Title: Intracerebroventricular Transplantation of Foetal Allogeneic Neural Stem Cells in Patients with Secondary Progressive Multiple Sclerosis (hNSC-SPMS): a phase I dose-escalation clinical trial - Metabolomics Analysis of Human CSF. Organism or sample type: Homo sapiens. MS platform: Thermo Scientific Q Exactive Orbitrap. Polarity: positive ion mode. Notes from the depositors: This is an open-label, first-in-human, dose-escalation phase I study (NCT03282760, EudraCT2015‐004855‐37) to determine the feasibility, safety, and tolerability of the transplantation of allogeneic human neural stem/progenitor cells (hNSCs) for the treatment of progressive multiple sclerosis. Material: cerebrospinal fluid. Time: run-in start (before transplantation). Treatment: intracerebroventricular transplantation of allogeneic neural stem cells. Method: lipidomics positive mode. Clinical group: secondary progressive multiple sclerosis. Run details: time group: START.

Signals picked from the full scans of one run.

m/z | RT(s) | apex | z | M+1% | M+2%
319.0555 | 184 | 6.9e4 | - | - | -
260.0808 | 184 | 4.9e4 | - | - | -
362.1043 | 184 | 4.4e4 | - | - | -
200.0959 | 184 | 4.2e4 | - | - | -
160.0169 | 184 | 4.2e4 | - | - | -
279.1118 | 184 | 3.7e4 | - | - | -
265.1751 | 184 | 2.7e4 | - | - | -
240.9865 | 184 | 2.5e4 | - | - | -
317.0222 | 184 | 2.1e4 | - | - | -
168.1133 | 184 | 2.1e4 | - | - | -
182.0223 | 184 | 1.9e4 | - | - | -
198.0440 | 184 | 1.8e4 | - | - | -
204.1139 | 186 | 1.5e5 | - | - | -
140.9858 | 186 | 7.1e4 | - | - | -
199.0756 | 186 | 4.3e4 | - | - | -
220.0278 | 186 | 2.8e4 | - | - | -
325.0234 | 186 | 2.7e4 | - | - | -
282.0137 | 186 | 2.5e4 | - | - | -
303.0526 | 186 | 2.3e4 | - | - | -
300.0243 | 186 | 2.1e4 | - | - | -
247.1403 | 186 | 2.0e4 | - | - | -
389.0156 | 186 | 1.8e4 | - | - | -
188.1283 | 186 | 1.8e4 | - | - | -
139.9880 | 187 | 8.9e4 | - | - | -
241.0361 | 187 | 7.1e4 | - | - | -
201.0630 | 187 | 5.4e4 | - | - | -
158.0490 | 187 | 5.3e4 | - | - | -
303.1141 | 187 | 5.3e4 | - | - | -
361.0417 | 187 | 3.3e4 | - | - | -
201.1085 | 187 | 3.1e4 | - | - | -
222.1242 | 187 | 2.9e4 | - | - | -
348.0989 | 187 | 2.9e4 | - | - | -
304.0790 | 187 | 2.6e4 | - | - | -
329.1268 | 187 | 2.5e4 | - | - | -
280.1514 | 187 | 2.5e4 | - | - | -
195.0542 | 187 | 2.5e4 | - | - | -
163.0636 | 187 | 2.3e4 | - | - | -
610.1842 | 187 | 2.2e4 | - | - | -
177.0436 | 188 | 1.4e5 | - | - | -
263.1342 | 188 | 1.1e5 | - | - | -
